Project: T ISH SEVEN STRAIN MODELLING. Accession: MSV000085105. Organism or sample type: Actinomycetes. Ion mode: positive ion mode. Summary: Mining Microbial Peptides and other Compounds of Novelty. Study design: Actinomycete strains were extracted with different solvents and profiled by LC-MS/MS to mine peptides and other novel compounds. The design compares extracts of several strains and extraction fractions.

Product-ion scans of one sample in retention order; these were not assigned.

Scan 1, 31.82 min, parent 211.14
strong (>30%): 196.63 202.04
medium (5-30%): 50.50 73.58 73.59 83.00 87.37 87.39 87.41 109.14 196.55 196.58 196.66 196.68 196.71 196.79 201.95 202.12

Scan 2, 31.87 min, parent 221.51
strong (>30%): 196.63 202.03 221.51
medium (5-30%): 73.58 83.00 87.39 196.55 196.71 202.12
weak (<5%): 52.89 65.92 155.05 173.89

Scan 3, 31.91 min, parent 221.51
strong (>30%): 196.63 202.03 221.51
medium (5-30%): 73.57 73.58 83.00 87.39 196.55 196.58 196.68 196.71 201.95 202.12
weak (<5%): 73.58 87.37 87.41 183.90 196.66

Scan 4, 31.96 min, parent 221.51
strong (>30%): 196.63 202.03 221.51
medium (5-30%): 73.58 83.01 87.39 196.55 196.58 196.68 196.71 201.95 202.11
weak (<5%): 73.58 87.37 140.71 182.00 196.76 202.05

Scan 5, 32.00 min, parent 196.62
strong (>30%): 55.38 73.58 196.55 196.63 196.71
medium (5-30%): 68.07 83.00 87.39 120.10 121.93 158.01 183.60
